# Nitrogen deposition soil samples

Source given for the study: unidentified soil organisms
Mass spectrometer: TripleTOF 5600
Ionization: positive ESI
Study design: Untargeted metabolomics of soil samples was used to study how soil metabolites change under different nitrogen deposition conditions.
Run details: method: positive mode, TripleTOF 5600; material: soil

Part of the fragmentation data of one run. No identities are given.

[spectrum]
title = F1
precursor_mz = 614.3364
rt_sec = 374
199.1496:112 336.2726:37 393.1202:158 509.2944:67 527.2979:637 527.3271:183
545.3175:140 573.3084:999

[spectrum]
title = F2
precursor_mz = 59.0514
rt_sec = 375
41.0393:41 42.0126:182 43.0204:999 44.0279:32 59.0491:25

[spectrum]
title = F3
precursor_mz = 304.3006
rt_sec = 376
58.0664:99 65.0398:29 91.0546:999 212.2347:334 304.2970:991

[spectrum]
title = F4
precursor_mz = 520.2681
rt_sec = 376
46.0692:219 46.0759:55 105.0712:92 209.1269:26 421.3246:74 467.3291:155
485.2796:40 485.3232:119 520.2744:999

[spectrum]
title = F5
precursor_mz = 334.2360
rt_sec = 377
81.9582:115 334.2335:999

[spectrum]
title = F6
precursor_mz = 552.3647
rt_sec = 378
107.0504:92 119.0481:49 145.0635:25 147.0827:26 163.0760:412 177.0972:35
193.0880:66 307.1333:28 511.3400:999 511.3732:54

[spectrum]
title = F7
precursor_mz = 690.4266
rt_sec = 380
299.1950:36 304.2948:110 304.3143:183 318.2469:525 395.1864:999 573.3091:101
655.4012:403 673.4261:273 690.4257:276

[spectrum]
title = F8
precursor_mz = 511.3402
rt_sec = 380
120.0803:461 121.0847:266 219.1496:308 247.1493:267 248.1482:238 296.1475:349
347.2138:316 395.2144:295 494.2820:936 511.3430:999

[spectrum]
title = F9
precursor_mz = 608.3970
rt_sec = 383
81.0707:101 95.0882:110 123.1166:46 261.2252:362 277.2216:235 278.2137:47
278.2489:999 294.2348:816 295.2540:242 355.1091:106

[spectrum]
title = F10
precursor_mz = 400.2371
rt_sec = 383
45.0346:41 73.0281:26 186.0235:41 334.2007:223 334.2345:56 336.2177:999
354.2233:115 400.2359:487

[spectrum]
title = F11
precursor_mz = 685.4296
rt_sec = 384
147.0819:359 294.1852:468 296.2662:157 390.2229:180 407.2658:482 430.0800:212
520.3517:493 639.4342:288 667.4129:999 667.4411:294

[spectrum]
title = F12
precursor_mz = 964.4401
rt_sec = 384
69.0342:44 155.0708:161 241.1063:150 327.1431:90 345.1531:44 413.1778:54
499.2095:80 689.2905:51 947.4294:77 964.4368:999

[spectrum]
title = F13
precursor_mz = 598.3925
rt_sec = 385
105.0654:164 133.0717:369 163.0738:102 303.2557:278 319.2371:999 320.2468:429

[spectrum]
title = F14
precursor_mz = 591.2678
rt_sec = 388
83.0480:959 209.0792:427 227.0903:999 245.0970:488 278.2458:817 315.1442:598
327.1445:683 409.1296:581 511.1703:334 574.3701:688

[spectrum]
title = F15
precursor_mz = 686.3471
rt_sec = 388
308.1915:189 316.2224:191 385.1211:282 599.2173:351 640.2921:363 640.3396:999
651.3799:458 668.4114:835 668.4346:278 686.3443:282

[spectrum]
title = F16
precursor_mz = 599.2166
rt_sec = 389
83.0495:509 101.0598:135 227.0901:367 327.1409:190 336.0955:189 399.1092:314
425.1120:339 436.1455:174 499.1635:343 599.2137:999

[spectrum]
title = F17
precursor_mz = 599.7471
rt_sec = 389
83.0497:999 139.0060:212 227.0897:625 281.0693:200 307.0808:198 309.1288:235
327.1450:807 399.1073:239 411.1252:300 499.6712:338

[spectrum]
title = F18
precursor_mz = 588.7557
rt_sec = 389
55.0562:178 83.0497:999 101.0594:168 209.0762:128 227.0907:638 228.0936:112
245.0991:276 309.1366:120 327.1440:461 489.1922:163

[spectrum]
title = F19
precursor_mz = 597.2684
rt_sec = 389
83.0506:999 101.0605:161 209.0805:203 227.0919:871 245.1028:567 309.1350:139
327.1450:697 471.1804:139 489.1956:369 507.2046:91

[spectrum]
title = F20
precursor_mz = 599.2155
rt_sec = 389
83.0498:427 227.0918:201 281.0702:130 327.1452:174 336.0990:77 399.1105:294
425.1112:304 499.1657:314 499.6678:131 599.2137:999

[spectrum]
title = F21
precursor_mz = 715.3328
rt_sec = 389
69.0337:652 83.0508:240 155.0694:999 173.0813:203 241.1080:432 280.2647:155
431.1651:193 449.2202:197 603.2531:304 715.3328:248

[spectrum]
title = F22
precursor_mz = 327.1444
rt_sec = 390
53.0376:43 55.0559:264 81.0334:36 81.0699:215 83.0490:753 98.9832:999
152.0608:98 174.9898:53 251.0457:63

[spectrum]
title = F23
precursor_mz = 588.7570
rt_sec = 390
81.0346:113 83.0497:999 101.0613:190 209.0793:174 227.0900:632 245.0999:415
309.1349:128 327.1471:572 471.1818:143 489.2002:257

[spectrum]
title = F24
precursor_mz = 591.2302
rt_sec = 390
83.0502:740 97.0280:178 209.0681:261 227.0939:534 261.2177:180 313.0773:283
330.1760:254 349.1195:183 409.1370:999 591.2316:524

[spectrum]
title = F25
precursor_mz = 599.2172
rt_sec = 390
83.0502:449 227.0913:219 235.0318:131 281.0688:137 327.1443:182 336.0949:144
399.1095:208 425.1112:298 499.1616:269 599.2097:999

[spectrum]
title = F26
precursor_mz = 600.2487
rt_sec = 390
83.0497:999 97.0283:204 227.0911:610 309.1328:179 327.1478:340 328.1441:281
349.1324:211 426.1098:218 499.1611:236 500.1750:211

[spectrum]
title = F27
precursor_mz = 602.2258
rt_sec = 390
83.0512:67 86.0936:50 137.0563:47 326.2455:97 390.2518:106 411.1283:82
458.3062:86 489.3127:119 555.1821:158 602.2216:999

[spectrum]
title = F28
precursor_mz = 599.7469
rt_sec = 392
83.0499:999 101.0597:152 227.0911:597 281.0681:154 327.1442:430 349.1231:165
411.1238:189 425.1134:231 499.6642:398 529.1874:171

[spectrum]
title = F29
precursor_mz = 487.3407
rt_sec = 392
119.0872:158 121.0976:239 147.1125:263 175.1452:191 217.1596:160 405.3011:291
423.2828:298 441.3400:304 451.3148:999 469.3356:235

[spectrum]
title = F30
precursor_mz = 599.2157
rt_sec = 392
83.0505:373 97.0278:87 139.0052:105 227.0907:208 327.1378:167 399.1087:333
425.1122:132 499.1653:285 499.6738:110 599.2114:999

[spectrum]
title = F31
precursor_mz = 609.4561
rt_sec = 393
221.0843:93 278.2465:105 279.2465:42 281.0562:56 294.2416:179 296.2549:122
314.2725:104 316.2266:999 355.0571:47 355.0810:47

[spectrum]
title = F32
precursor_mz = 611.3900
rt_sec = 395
227.1693:56 286.1620:84 302.2939:65 316.2245:999 317.2292:77 318.2386:238
355.0772:59 356.0677:182 399.2390:99 498.3117:69

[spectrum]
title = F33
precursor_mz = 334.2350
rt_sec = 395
120.0867:156 191.0171:84 207.0294:219 209.0286:556 223.0628:91 224.0792:91
225.0589:244 225.0756:91 283.0466:376 334.2324:999

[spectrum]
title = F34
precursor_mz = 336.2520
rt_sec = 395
336.1325:124 336.2178:107 336.2522:999 336.2747:35

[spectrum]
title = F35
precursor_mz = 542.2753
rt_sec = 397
86.0995:54 261.0868:219 289.0849:425 306.0897:34 321.1137:999 423.1749:398

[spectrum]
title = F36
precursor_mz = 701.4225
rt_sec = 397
86.0989:67 280.2634:97 281.2693:97 294.2378:187 384.3294:213 401.3477:174
567.3369:519 665.5939:655 683.5931:379 701.4206:999

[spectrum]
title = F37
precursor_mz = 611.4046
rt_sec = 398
280.2614:622 296.2495:170 314.2574:118 316.2234:999 318.2402:193 356.0664:204
415.0295:102 438.3412:557 571.2900:119 611.4052:247

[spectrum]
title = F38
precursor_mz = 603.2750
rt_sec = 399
191.0672:638 209.0783:999 227.1766:556 245.0793:578 293.1380:632 431.2626:767
516.3501:839 544.3459:592 544.3652:646 575.3570:443

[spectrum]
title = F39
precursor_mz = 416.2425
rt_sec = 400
45.0390:95 91.0560:45 107.0879:293 119.0852:999 120.0895:336 133.0854:54
345.2779:88 363.2881:90

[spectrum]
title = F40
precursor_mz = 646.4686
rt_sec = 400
133.0804:140 215.1963:236 280.2641:135 290.2693:755 334.2301:497 583.3105:146
593.4155:196 600.2499:222 629.4596:227 646.4741:999

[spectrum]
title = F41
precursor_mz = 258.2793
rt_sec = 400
41.0433:999 43.0563:128 71.0851:657

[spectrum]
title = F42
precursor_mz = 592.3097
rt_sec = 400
109.1073:309 209.0786:999 278.2195:411 279.2276:247 279.2583:247 293.1384:753
293.1450:253 295.2484:339 557.3076:233 574.2734:237

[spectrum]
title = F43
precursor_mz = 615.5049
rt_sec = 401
103.0542:60 131.0477:22 135.1203:34 147.0463:36 291.0943:34 316.2213:70
317.2227:53 318.2392:999 319.2309:105 320.2518:534

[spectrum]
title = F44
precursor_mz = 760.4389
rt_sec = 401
295.2369:125 387.2081:200 482.2800:191 534.2700:134 595.3531:160 595.3887:142
725.4333:156 742.4091:119 742.4360:356 760.4351:999

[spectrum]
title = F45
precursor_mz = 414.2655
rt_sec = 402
107.0856:97 119.0852:586 129.0562:107 133.0675:65 135.0804:120 200.0718:583
214.0823:82 242.1208:88 378.2506:183 396.2496:999

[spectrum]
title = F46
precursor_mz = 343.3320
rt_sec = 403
46.0672:330 67.0569:122 93.0733:144 95.0831:146 105.0325:153 133.1018:345
145.1100:135 163.0739:143 263.2377:970 280.2666:999

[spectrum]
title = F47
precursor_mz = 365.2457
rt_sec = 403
91.0534:51 195.1127:222 224.1542:159 253.1609:338 267.1713:347 268.1857:999
301.2360:92 307.1581:279 365.2510:456

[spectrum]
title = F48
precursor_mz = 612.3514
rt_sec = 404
107.0478:502 121.0647:305 133.0664:455 163.0766:442 223.1335:999 282.0540:350
316.2220:309 318.2387:350 343.1451:258 612.3506:943

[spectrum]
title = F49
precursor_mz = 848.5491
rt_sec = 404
580.3217:245 580.3459:999

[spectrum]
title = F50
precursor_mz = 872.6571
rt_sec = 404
296.2563:25 332.1953:57 374.2307:25 417.2802:27 442.3090:28 445.2809:118
530.3945:76 558.3611:999 559.3713:167 560.4127:55

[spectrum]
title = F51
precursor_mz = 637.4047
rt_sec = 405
80.0506:109 261.1587:148 296.2651:999 332.1834:111 332.2040:111 340.2481:225
367.2401:176 411.3016:124 558.3463:686 558.3746:758

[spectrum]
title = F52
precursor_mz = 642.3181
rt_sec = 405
245.2254:28 263.2301:87 280.2647:90 318.2411:64 498.2404:40 596.3042:999
596.3350:87 596.3625:131 642.3215:792

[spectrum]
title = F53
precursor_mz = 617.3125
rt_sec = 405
219.1172:36 298.2133:37 318.2390:31 319.2256:38 320.2563:999 332.2056:80
411.2939:43 445.3021:37 558.3658:199 617.3125:188

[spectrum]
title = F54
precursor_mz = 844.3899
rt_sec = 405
69.0344:183 155.0707:299 259.1165:225 413.1712:307 558.3595:143 559.3730:999
603.2807:148 689.3020:158 689.3253:264 844.3912:409

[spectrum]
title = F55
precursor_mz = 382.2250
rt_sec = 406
109.9951:113 314.1774:127 316.1871:49 318.2068:999 334.2164:49 336.2104:50
364.2056:77 364.2202:283 365.2892:69 382.2268:264

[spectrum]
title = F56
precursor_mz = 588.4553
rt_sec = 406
278.2432:56 291.1606:43 291.1944:143 296.2621:101 318.2327:202 319.2626:90
320.2559:999 552.4169:39 570.4113:80 588.4538:153

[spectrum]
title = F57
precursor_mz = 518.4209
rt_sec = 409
121.0977:46 123.1139:81 223.1674:999 279.2144:35 279.2269:78 296.2622:329
442.2642:44

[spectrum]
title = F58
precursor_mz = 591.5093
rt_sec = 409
95.0851:47 109.1022:39 147.1175:31 149.1343:23 261.2202:53 277.2164:26
278.2525:63 279.2332:417 294.2408:100 296.2578:999

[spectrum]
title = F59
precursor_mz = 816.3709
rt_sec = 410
107.0493:28 163.0750:83 249.0967:22 291.0675:58 309.0682:12 309.0810:78
399.1213:41 763.3259:38 816.3653:999

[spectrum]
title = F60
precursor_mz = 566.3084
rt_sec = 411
145.0636:237 147.0820:239 163.0744:409 177.0918:215 245.2254:379 263.2327:320
277.1198:239 280.2634:999 295.1445:277 325.1417:307

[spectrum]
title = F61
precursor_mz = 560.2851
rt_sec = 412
151.0376:185 161.0589:195 172.0477:85 179.0706:372 215.0723:161 279.1221:999
280.2585:126 307.0989:125 339.1197:283 441.1834:123

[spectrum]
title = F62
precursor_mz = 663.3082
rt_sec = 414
69.0352:513 155.0697:999 241.1097:279 318.2374:201 327.1425:228 345.1538:287
366.2953:620 413.1799:250 517.2283:209 603.2570:219

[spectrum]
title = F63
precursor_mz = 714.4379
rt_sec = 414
133.0641:211 147.0778:237 163.0756:978 239.1018:226 318.2445:870 325.1433:528
399.1648:268 419.1797:999 419.2077:375 661.3184:439

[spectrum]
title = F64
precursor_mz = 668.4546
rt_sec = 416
81.0719:27 95.0858:59 121.1057:37 180.1357:50 278.2456:90 279.2342:433
281.1093:34 296.2585:999 318.2296:60 651.2779:34

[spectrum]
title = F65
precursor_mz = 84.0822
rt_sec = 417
41.0414:72 41.0502:28 42.0375:999 43.0570:146 57.9353:63 84.0820:21

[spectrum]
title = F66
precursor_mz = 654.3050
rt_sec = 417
107.0497:69 159.0782:98 163.0752:176 171.0782:80 189.0934:84 237.0847:68
348.1326:83 413.1568:90 636.3728:112 654.3065:999

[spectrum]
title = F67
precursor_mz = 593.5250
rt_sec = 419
127.1117:84 135.1156:24 169.1229:45 243.2076:27 261.2224:59 279.2321:378
280.2329:26 280.2642:110 296.2597:999 297.2635:30

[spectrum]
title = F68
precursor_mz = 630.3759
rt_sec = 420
279.2272:154 290.2556:52 290.2809:26 296.2553:80 318.2378:999 320.2481:83
334.2125:225 335.1210:254 335.2185:268

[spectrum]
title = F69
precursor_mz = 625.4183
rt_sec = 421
100.1140:25 105.0679:26 127.1094:57 163.0680:48 261.2225:102 279.2303:430
280.2606:42 296.2590:999 328.2916:91 330.1713:275

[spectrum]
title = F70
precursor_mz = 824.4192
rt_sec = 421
253.0852:413 280.2676:124 285.1128:797 291.0967:270 323.1300:217 451.1447:158
483.1760:652 585.2484:606 687.3207:999 807.5046:211

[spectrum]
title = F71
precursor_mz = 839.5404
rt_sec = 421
135.1129:36 198.1808:22 278.2525:52 279.2395:156 296.2601:999 318.2365:125
323.1190:84 425.1907:96

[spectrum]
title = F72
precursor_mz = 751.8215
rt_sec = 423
69.0348:787 155.0697:999 281.1000:307 297.0684:293 367.1385:275 383.1059:289
453.1764:232 539.2096:375 557.2178:389 625.2310:251

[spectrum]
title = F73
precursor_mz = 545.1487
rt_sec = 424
291.1053:93 292.1076:259 323.1319:125 324.1331:117 488.1665:144 489.1524:82
499.1395:102 517.1619:109 528.1538:140 545.1515:999

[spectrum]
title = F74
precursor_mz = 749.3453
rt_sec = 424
69.0350:429 155.0703:999 241.1061:374 259.1177:123 327.1441:251 345.1570:150
413.1788:128 431.1914:184 517.2240:137 749.3439:510

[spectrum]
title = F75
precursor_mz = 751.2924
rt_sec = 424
69.0347:840 155.0696:999 281.1011:396 297.0615:869 383.0958:418 469.1408:360
493.1840:281 642.2198:501 711.2762:380 749.3396:390

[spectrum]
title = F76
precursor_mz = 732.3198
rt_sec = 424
69.0345:622 155.0717:999 181.0872:85 241.1021:195 241.1127:98 327.1523:344
345.1573:88 517.2195:180 603.2589:195 697.4528:251

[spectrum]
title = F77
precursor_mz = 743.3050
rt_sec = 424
69.0342:153 281.0889:126 281.1071:47 299.0846:147 367.1252:126 385.1554:55
453.1635:231 539.1949:88 557.2078:111 743.3022:999

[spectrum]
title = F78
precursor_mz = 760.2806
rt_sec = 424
69.0334:187 155.0718:341 241.1067:388 401.0768:226 487.1269:284 658.3086:165
751.7830:353 751.8295:132 752.2751:132 760.2847:999

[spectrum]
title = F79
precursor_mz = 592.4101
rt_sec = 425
109.1018:94 167.1161:89 224.2060:96 261.2169:152 262.2235:146 278.2499:256
279.2382:521 280.2382:272 296.2570:837 297.2640:999

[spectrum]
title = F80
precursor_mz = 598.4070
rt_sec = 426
141.1253:69 163.1449:53 243.2176:49 279.2267:83 280.2664:111 281.2642:63
283.2629:91 296.2596:150 318.2426:56 320.2568:999

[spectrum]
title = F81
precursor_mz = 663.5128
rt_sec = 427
296.2594:49 302.2341:232 319.2438:53 320.2339:43 348.2372:999 366.2463:430
366.2963:375 368.3025:51 581.4883:96 617.5109:488

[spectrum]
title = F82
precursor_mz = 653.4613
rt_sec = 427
280.2658:493 296.2550:602 297.2602:492 338.2061:999 356.2066:417 356.3195:278
356.3383:209 617.4926:435 617.5171:343 653.4658:777

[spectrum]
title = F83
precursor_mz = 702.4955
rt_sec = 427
280.2628:117 320.2561:510 385.3256:114 402.3535:148 405.2352:132 572.3995:115
657.4712:118 666.5987:397 684.5845:125 685.4579:999

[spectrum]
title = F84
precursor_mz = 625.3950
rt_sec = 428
153.0922:22 153.1253:22 261.2236:38 279.2313:215 281.2603:26 296.2569:882
318.2334:32 319.2435:60 330.1669:49 625.3860:999

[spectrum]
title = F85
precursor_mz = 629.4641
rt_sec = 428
264.2381:60 280.2666:106 281.2680:139 296.2594:34 318.2315:91 318.2534:52
332.1612:62 334.2128:999 588.2938:71 611.3873:36

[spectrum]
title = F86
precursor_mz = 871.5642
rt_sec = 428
161.0642:58 193.0900:78 279.2335:263 296.2593:999 323.1283:214 393.1672:69
425.2052:72 457.2218:224 825.5677:60 871.5572:413

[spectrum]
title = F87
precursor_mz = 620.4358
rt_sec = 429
89.0614:91 133.0852:82 209.1131:93 277.2162:135 318.2406:507 320.2497:53
491.2750:120 603.4073:308 603.4399:61 620.4268:999

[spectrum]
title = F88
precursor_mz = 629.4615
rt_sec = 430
195.1118:96 280.2649:107 281.2553:83 308.2000:125 318.2367:220 332.1839:72
334.2140:999 421.2812:91 573.8857:94 594.3981:72

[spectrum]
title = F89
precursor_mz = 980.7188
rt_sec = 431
473.3117:39 527.3621:74 572.3822:43 586.3817:78 657.4830:120 685.4635:999
686.4938:38 708.4441:91 963.6630:491 963.7026:61

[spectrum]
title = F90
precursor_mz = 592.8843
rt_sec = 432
153.1261:161 278.2509:287 279.2334:485 296.2589:999 296.2758:164 297.2573:224
297.2638:184 298.2776:247 528.3610:109 592.8761:434

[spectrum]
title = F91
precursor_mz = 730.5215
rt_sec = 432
247.1459:75 326.2426:121 394.2986:57 431.3027:219 473.2916:124 487.3388:63
572.3857:69 685.4584:999 685.5301:75 695.4545:76

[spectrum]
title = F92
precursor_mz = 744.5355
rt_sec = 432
346.2197:65 527.3490:91 572.3797:231 586.3951:64 586.4054:106 640.4508:67
657.4618:124 685.4380:126 685.4664:999 744.5326:156

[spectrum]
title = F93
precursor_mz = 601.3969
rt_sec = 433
84.0819:303 86.0980:326 167.1135:214 168.1370:402 421.2780:339 574.8749:495
583.8757:793 583.9081:300 584.3929:999 592.8785:604

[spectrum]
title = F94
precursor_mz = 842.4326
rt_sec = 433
161.0627:454 163.0741:544 179.0700:772 199.0765:312 323.1264:596 339.1184:305
393.1832:383 423.1762:539 585.2553:999 687.3108:827

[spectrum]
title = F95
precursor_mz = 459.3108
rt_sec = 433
113.0250:446 135.0468:96 153.0580:68 167.0700:637 223.1436:82 423.2803:151
423.3022:189 441.3033:999 441.3412:154 459.3118:490

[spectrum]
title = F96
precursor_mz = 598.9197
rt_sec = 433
86.0988:405 167.1187:527 195.1112:716 308.1965:551 421.2651:506 421.2827:623
522.3526:695 534.3557:834 572.8824:999 573.3701:408

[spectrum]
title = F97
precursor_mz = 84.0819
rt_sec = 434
41.0407:203 41.9121:30 42.0368:999 43.0578:125 57.9360:114

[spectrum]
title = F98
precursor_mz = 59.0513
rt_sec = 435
41.0440:41 42.0138:123 43.0213:999 44.0292:50 51.9996:23 59.0520:89

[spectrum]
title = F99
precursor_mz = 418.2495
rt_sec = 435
111.0460:451 122.0996:135 135.0786:284 201.1133:837 256.2682:261 268.3134:133
312.3328:144 330.3504:370 356.3595:999 401.2149:612

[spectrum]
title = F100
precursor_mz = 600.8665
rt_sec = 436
86.0963:55 168.1402:61 195.1159:109 308.1865:83 564.8585:93 578.8522:151
583.8781:133 591.8719:95 592.3806:38 600.8658:999
